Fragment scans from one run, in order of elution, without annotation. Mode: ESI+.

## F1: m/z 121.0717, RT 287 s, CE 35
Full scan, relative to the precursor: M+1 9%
mz=51.8989 int=27
mz=62.0436 int=56
mz=63.0450 int=34
mz=100.0247 int=100
mz=118.0348 int=88

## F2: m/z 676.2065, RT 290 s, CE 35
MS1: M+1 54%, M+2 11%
mz=61.9071 int=4
mz=557.1622 int=75
mz=616.1752 int=100

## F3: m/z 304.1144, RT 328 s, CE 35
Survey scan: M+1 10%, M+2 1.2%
mz=86.0604 int=20
mz=104.0708 int=100

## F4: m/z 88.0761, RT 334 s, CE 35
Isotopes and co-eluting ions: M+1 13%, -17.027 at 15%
mz=67.5245 int=10
mz=72.0813 int=100
mz=82.5337 int=10
mz=84.6183 int=11

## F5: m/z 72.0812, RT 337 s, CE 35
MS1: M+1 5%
mz=53.0393 int=2
mz=55.0549 int=6
mz=56.0502 int=4
mz=57.0580 int=29
mz=72.0813 int=100

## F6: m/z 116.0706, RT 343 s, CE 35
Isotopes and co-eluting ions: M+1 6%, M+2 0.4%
mz=70.0657 int=100
mz=116.0707 int=48

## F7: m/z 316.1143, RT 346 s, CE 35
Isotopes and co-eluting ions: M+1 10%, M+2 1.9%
mz=70.0657 int=13
mz=116.0706 int=100

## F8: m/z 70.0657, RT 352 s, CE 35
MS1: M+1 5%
mz=68.0501 int=2
mz=70.0657 int=100

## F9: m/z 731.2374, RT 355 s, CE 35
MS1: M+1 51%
mz=557.1627 int=44
mz=616.1754 int=100

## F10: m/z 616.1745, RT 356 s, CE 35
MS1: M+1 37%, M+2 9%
mz=61.9068 int=6
mz=498.1493 int=7
mz=557.1628 int=100
mz=616.1758 int=39

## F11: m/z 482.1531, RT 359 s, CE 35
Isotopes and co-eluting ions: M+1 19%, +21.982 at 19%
mz=100.0759 int=100

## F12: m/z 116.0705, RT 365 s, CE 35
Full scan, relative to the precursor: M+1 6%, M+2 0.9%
mz=70.0657 int=100
mz=116.0706 int=46

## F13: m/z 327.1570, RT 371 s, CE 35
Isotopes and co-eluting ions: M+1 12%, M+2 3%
mz=212.0945 int=100

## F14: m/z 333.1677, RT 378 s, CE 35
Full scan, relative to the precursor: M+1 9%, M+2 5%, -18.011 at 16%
mz=212.0947 int=100

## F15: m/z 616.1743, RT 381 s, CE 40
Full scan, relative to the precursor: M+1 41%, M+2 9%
mz=61.9071 int=5
mz=498.1495 int=32
mz=557.1625 int=100
mz=616.1758 int=11

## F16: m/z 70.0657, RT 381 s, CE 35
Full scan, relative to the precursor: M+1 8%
mz=68.0501 int=1
mz=70.0657 int=100

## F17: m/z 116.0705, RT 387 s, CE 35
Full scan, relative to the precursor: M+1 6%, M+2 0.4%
mz=70.0657 int=100
mz=116.0706 int=48

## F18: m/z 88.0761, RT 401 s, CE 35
mz=63.9101 int=10
mz=72.0813 int=100
mz=76.0214 int=11

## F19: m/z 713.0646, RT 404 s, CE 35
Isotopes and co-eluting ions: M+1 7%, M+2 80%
mz=71.0375 int=6
mz=88.0638 int=8
mz=90.0608 int=2
mz=177.0432 int=85
mz=179.0402 int=100
mz=181.0372 int=22
mz=232.0432 int=3
mz=283.0492 int=9
mz=285.0461 int=20
mz=287.0431 int=12
mz=338.0494 int=4
mz=340.0466 int=3

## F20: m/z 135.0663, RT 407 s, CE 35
mz=53.6984 int=54
mz=62.2086 int=57
mz=62.6428 int=55
mz=67.5954 int=55
mz=77.5054 int=69
mz=91.0545 int=100
mz=97.2229 int=66
mz=104.4515 int=79

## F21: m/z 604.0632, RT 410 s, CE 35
mz=88.0636 int=15
mz=93.8913 int=18
mz=104.9426 int=15
mz=104.9498 int=16
mz=177.0433 int=90
mz=179.0403 int=46
mz=181.1780 int=16
mz=283.0501 int=48
mz=285.0475 int=47
mz=336.0538 int=54
mz=338.0485 int=100
mz=340.0485 int=29
mz=360.4017 int=20
mz=448.8016 int=18

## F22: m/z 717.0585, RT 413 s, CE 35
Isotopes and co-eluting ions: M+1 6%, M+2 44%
mz=71.0375 int=4
mz=73.0345 int=3
mz=88.0638 int=5
mz=90.0608 int=5
mz=177.0432 int=39
mz=179.0402 int=100
mz=181.0372 int=61
mz=183.0345 int=7
mz=232.0424 int=3
mz=285.0462 int=13
mz=287.0432 int=19
mz=289.0402 int=10
mz=340.0468 int=3
mz=342.0432 int=3

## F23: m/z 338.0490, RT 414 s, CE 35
mz=71.0380 int=82
mz=83.8798 int=35
mz=136.0756 int=47
mz=175.1196 int=100
mz=177.0443 int=89
mz=179.0406 int=61
mz=201.1656 int=43

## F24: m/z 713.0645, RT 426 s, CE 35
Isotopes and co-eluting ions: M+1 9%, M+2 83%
mz=71.0374 int=6
mz=88.0638 int=7
mz=90.0609 int=2
mz=177.0431 int=87
mz=179.0401 int=100
mz=181.0371 int=23
mz=232.0432 int=4
mz=283.0489 int=9
mz=285.0462 int=22
mz=287.0430 int=13
mz=338.0495 int=5
mz=340.0469 int=3

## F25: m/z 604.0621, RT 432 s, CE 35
mz=60.0725 int=47
mz=61.9986 int=47
mz=77.0490 int=52
mz=104.0707 int=68
mz=107.9988 int=57
mz=148.0040 int=57
mz=148.1286 int=49
mz=177.0430 int=100
mz=179.0391 int=83
mz=283.0502 int=62
mz=339.1831 int=51
mz=407.0026 int=52
mz=564.9325 int=68

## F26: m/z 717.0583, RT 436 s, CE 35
mz=88.0639 int=4
mz=90.0555 int=6
mz=126.0218 int=100
mz=128.0179 int=13
mz=177.0432 int=26
mz=179.0402 int=78
mz=181.0376 int=39
mz=183.0342 int=5
mz=251.0362 int=69
mz=253.0322 int=25
mz=285.0468 int=12
mz=287.0437 int=13
mz=515.2604 int=5
mz=630.8199 int=5

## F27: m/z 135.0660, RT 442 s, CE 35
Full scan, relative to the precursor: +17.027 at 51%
mz=55.8070 int=62
mz=81.0269 int=72
mz=91.2858 int=100
mz=116.7573 int=73
mz=119.2028 int=68
mz=126.7876 int=66

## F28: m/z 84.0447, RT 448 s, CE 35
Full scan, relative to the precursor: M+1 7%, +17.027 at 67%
mz=56.0502 int=14
mz=65.0272 int=1
mz=84.0448 int=100

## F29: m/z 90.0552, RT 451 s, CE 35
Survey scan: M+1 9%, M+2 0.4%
mz=73.4994 int=7
mz=90.0552 int=100

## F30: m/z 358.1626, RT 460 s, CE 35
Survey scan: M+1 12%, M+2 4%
mz=212.0946 int=100

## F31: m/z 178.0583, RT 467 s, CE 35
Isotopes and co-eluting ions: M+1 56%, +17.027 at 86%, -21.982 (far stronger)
mz=56.9654 int=41
mz=73.0209 int=49
mz=89.0598 int=55
mz=107.0705 int=51
mz=120.0811 int=73
mz=127.0394 int=100
mz=145.0487 int=49

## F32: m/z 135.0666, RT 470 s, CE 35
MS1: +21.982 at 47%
mz=59.6028 int=100
mz=70.0655 int=91
mz=71.4774 int=88
mz=74.9307 int=75
mz=83.4591 int=84
mz=92.8531 int=97
mz=107.0413 int=95

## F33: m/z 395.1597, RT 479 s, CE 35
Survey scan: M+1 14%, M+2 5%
mz=86.0968 int=4
mz=124.9997 int=2
mz=184.0730 int=100

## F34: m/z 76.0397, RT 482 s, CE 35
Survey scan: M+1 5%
mz=69.7124 int=3
mz=76.0398 int=100

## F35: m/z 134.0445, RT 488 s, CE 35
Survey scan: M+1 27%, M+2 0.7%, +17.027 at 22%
mz=74.0242 int=100
mz=88.0396 int=86
mz=116.0342 int=18
mz=134.0446 int=12

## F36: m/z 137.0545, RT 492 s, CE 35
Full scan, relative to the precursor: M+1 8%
mz=56.9654 int=100
mz=62.9292 int=9
mz=64.0172 int=9
mz=64.0696 int=10
mz=73.0239 int=11
mz=97.9915 int=18
mz=111.0559 int=15
mz=116.0021 int=14

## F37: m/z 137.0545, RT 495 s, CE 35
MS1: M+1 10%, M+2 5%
mz=76.0311 int=100
mz=78.0567 int=31
mz=91.0497 int=85
mz=108.9415 int=40
mz=110.0719 int=40

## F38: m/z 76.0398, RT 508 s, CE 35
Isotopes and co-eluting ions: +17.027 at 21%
mz=51.2397 int=53
mz=58.0657 int=98
mz=76.0399 int=100

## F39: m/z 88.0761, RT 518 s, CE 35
mz=56.7146 int=15
mz=65.6812 int=14
mz=68.3420 int=15
mz=72.0812 int=100
mz=74.8824 int=15
mz=79.2882 int=15

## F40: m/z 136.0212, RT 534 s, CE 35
mz=66.6823 int=54
mz=79.0919 int=58
mz=87.1197 int=51
mz=95.2727 int=58
mz=99.6945 int=62
mz=109.7391 int=63
mz=112.1712 int=58
mz=121.0645 int=100

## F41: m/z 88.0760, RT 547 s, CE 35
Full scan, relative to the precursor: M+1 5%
mz=51.3024 int=11
mz=54.5672 int=13
mz=56.0996 int=12
mz=70.1516 int=12
mz=72.0813 int=100
mz=73.0654 int=40
mz=73.4946 int=13

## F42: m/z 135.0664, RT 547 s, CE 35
mz=55.2906 int=83
mz=73.6303 int=100

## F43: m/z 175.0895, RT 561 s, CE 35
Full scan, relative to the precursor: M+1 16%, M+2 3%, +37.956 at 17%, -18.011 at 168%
mz=70.0658 int=80
mz=131.0352 int=71
mz=149.0050 int=59
mz=158.0815 int=100

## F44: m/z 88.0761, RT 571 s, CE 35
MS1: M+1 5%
mz=51.9745 int=10
mz=66.5504 int=11
mz=72.0813 int=100
mz=73.0656 int=18

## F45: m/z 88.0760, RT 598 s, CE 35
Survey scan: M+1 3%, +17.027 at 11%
mz=55.0106 int=12
mz=60.5709 int=11
mz=72.0812 int=100
mz=75.1442 int=15
mz=75.1492 int=12

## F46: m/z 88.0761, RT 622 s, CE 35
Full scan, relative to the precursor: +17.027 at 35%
mz=56.5928 int=13
mz=57.2583 int=13
mz=62.1454 int=14
mz=62.2142 int=14
mz=63.1331 int=14
mz=72.0814 int=100
mz=83.8188 int=13

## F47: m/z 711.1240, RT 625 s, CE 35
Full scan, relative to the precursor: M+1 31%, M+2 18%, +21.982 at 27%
mz=130.0498 int=19
mz=131.0456 int=10
mz=177.0326 int=61
mz=179.0487 int=9
mz=181.0613 int=6
mz=199.0713 int=14
mz=209.0051 int=14
mz=211.0194 int=17
mz=231.0429 int=100
mz=235.0197 int=34
mz=243.0466 int=5
mz=265.0319 int=9
mz=288.0657 int=11
mz=355.0734 int=25

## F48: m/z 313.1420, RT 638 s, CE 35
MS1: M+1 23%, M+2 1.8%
mz=91.0545 int=100
mz=149.0230 int=45
mz=176.1073 int=2
mz=193.1331 int=7
mz=221.1284 int=4
mz=239.1386 int=2

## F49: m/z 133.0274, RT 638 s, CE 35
mz=50.5722 int=12
mz=51.5532 int=12
mz=62.1735 int=12
mz=64.3245 int=13
mz=74.0242 int=16
mz=88.0219 int=100

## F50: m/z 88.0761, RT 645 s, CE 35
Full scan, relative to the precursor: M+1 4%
mz=51.1141 int=13
mz=72.0813 int=100
mz=82.1430 int=18

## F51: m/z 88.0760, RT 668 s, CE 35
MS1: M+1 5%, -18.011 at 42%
mz=62.2640 int=18
mz=72.0812 int=100
mz=79.1183 int=15
mz=86.4810 int=16

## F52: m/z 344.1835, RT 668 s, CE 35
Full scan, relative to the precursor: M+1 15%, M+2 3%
mz=212.0946 int=100

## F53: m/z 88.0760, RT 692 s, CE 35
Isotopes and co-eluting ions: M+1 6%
mz=53.0352 int=14
mz=72.0812 int=100
mz=73.0655 int=21
mz=82.9174 int=15

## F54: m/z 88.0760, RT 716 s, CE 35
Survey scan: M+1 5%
mz=57.8322 int=18
mz=58.9250 int=17
mz=63.0880 int=17
mz=66.1455 int=15
mz=72.0812 int=100
mz=78.4187 int=18
mz=79.6280 int=18
mz=80.1502 int=19
mz=84.7041 int=18

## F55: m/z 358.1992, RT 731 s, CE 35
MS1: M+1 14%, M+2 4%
mz=212.0946 int=100

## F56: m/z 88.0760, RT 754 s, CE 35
mz=65.6424 int=18
mz=65.8967 int=17
mz=72.0812 int=100
mz=73.0849 int=23

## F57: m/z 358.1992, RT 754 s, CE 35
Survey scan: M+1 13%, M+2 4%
mz=212.0945 int=100

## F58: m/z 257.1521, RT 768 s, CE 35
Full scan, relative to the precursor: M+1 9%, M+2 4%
mz=212.0946 int=100

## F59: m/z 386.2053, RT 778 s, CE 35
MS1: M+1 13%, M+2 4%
mz=60.0563 int=3
mz=70.0661 int=3
mz=116.0711 int=9
mz=130.0979 int=3
mz=158.0933 int=6
mz=175.1188 int=100
mz=212.0947 int=84
mz=279.8109 int=2

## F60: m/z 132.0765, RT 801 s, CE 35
mz=50.0090 int=21
mz=86.0605 int=50
mz=86.0968 int=100
mz=90.0553 int=40
mz=132.0768 int=35

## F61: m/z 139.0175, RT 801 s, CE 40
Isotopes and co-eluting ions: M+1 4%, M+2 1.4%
mz=56.9655 int=100
mz=64.9659 int=9
mz=68.6129 int=9
mz=136.2042 int=11

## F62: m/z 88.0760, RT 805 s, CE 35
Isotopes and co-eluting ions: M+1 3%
mz=53.8922 int=13
mz=61.9933 int=13
mz=65.4018 int=13
mz=72.0813 int=100
mz=75.5030 int=12

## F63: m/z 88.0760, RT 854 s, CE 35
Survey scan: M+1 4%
mz=53.2202 int=15
mz=57.1153 int=13
mz=70.8965 int=13
mz=72.0812 int=100

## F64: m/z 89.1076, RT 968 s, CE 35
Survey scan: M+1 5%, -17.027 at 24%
mz=72.0813 int=100

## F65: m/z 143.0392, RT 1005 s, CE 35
mz=97.0077 int=12
mz=98.0602 int=3
mz=102.0128 int=3
mz=120.0236 int=100
mz=124.9374 int=7
mz=143.0393 int=4

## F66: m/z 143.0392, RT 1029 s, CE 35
mz=97.0080 int=15
mz=97.1013 int=3
mz=120.0235 int=100
mz=124.9376 int=5
mz=125.0962 int=3
mz=143.0390 int=3

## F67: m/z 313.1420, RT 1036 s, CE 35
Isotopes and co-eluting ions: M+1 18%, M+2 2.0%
mz=91.0545 int=100
mz=128.9537 int=3
mz=149.0230 int=39
mz=176.1076 int=2
mz=193.1337 int=5

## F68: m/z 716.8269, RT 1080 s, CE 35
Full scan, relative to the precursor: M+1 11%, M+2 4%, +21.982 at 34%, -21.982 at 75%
mz=128.9533 int=100
mz=340.8811 int=4
mz=380.8732 int=3
mz=446.8452 int=95
mz=464.8563 int=7
mz=486.8379 int=21

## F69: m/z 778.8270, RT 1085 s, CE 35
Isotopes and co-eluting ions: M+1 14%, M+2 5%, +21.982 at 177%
mz=128.9533 int=57
mz=340.8802 int=3
mz=380.8740 int=3
mz=446.8452 int=100
mz=464.8557 int=8
mz=486.8378 int=51
mz=504.8488 int=3

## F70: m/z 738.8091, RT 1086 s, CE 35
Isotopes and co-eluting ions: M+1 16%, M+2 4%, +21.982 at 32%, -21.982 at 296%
mz=128.9533 int=100
mz=446.8453 int=4
mz=552.8088 int=4

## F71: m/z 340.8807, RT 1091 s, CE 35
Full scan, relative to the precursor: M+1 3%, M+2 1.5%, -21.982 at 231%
mz=128.9533 int=100
mz=234.9172 int=4

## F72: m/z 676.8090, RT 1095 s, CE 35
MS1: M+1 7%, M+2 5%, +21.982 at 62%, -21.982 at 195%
mz=128.9533 int=100
mz=446.8454 int=4
mz=552.8094 int=2

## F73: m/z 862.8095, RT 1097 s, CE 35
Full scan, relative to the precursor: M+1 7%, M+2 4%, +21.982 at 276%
mz=128.9533 int=100
mz=446.8447 int=3
mz=552.8093 int=22

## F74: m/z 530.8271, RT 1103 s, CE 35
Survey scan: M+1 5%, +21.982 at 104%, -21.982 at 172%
mz=128.9533 int=100
mz=234.9173 int=2
mz=340.8813 int=18
mz=358.8920 int=7
mz=446.8453 int=29
mz=464.8553 int=3

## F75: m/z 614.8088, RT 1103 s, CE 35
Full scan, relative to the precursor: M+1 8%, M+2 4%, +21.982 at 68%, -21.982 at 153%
mz=128.9534 int=100
mz=446.8457 int=4

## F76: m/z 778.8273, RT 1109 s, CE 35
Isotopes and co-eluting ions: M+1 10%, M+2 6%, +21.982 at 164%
mz=128.9533 int=54
mz=340.8809 int=2
mz=380.8733 int=3
mz=446.8452 int=100
mz=464.8563 int=8
mz=486.8379 int=49
mz=504.8468 int=3

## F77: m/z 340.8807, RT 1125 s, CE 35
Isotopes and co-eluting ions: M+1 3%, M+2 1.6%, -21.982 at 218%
mz=128.9534 int=100
mz=144.9272 int=8
mz=234.9173 int=4

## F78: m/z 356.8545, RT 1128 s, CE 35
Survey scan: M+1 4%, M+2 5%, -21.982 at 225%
mz=128.9533 int=16
mz=144.9271 int=100
mz=160.9010 int=4

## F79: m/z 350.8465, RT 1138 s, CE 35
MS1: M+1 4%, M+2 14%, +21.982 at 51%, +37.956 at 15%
mz=144.9272 int=24
mz=160.9011 int=100

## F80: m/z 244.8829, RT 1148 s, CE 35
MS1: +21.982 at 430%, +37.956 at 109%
mz=144.9272 int=67
mz=160.9010 int=100

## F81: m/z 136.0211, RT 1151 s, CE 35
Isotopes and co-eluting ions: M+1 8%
mz=58.1263 int=3
mz=60.6094 int=3
mz=68.5741 int=3
mz=69.1341 int=3
mz=69.7683 int=3
mz=82.1824 int=3
mz=91.2862 int=5
mz=92.2804 int=5
mz=92.8161 int=4
mz=101.1464 int=4
mz=121.5574 int=4
mz=136.0212 int=100

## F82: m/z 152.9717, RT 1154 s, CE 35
mz=51.3928 int=5
mz=54.5469 int=4
mz=64.2177 int=6
mz=64.8721 int=6
mz=74.5822 int=7
mz=128.9534 int=100
mz=146.0300 int=7

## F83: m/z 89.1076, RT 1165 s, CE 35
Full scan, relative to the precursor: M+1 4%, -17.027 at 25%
mz=72.0813 int=100

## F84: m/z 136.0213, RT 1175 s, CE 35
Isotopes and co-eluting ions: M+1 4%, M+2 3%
mz=71.8897 int=3
mz=136.0214 int=100

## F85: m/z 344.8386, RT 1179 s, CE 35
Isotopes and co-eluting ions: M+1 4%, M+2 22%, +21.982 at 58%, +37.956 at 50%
mz=137.9064 int=3
mz=144.9269 int=3
mz=155.1478 int=2
mz=160.9010 int=91
mz=176.8750 int=100
mz=285.9778 int=3

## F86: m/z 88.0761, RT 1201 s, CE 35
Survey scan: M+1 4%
mz=70.0657 int=16
mz=88.0760 int=100

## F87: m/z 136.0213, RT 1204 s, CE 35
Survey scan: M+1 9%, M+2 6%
mz=97.0434 int=2
mz=136.0214 int=100

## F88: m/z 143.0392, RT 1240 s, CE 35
mz=78.9972 int=2
mz=97.0078 int=19
mz=98.0604 int=2
mz=102.0134 int=5
mz=120.0236 int=100
mz=124.9374 int=4
mz=143.0404 int=4

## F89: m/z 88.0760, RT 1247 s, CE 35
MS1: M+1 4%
mz=67.1344 int=18
mz=72.0812 int=100
mz=86.0937 int=22

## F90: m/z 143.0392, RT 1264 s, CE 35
mz=78.9975 int=2
mz=97.0081 int=11
mz=97.1016 int=4
mz=102.0130 int=3
mz=120.0236 int=100
mz=124.9375 int=2
mz=143.0397 int=3

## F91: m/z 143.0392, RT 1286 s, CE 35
mz=51.0757 int=2
mz=67.0976 int=3
mz=88.0950 int=2
mz=92.0508 int=2
mz=97.0077 int=18
mz=98.0600 int=2
mz=100.0515 int=2
mz=102.0132 int=4
mz=120.0236 int=100
mz=124.9378 int=4

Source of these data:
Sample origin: Mus musculus
Acquired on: Thermo Q Exactive Orbitrap
Study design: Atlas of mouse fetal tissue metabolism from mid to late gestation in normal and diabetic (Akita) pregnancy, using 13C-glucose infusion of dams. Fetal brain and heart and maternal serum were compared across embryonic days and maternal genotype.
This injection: time: embryonic day 10; genotype: Akita diabetic dam; treatment: 13C-glucose infusion of dam for 3 hours; health: diabetic pregnancy (hyperglycemic); material: fetal heart
Project: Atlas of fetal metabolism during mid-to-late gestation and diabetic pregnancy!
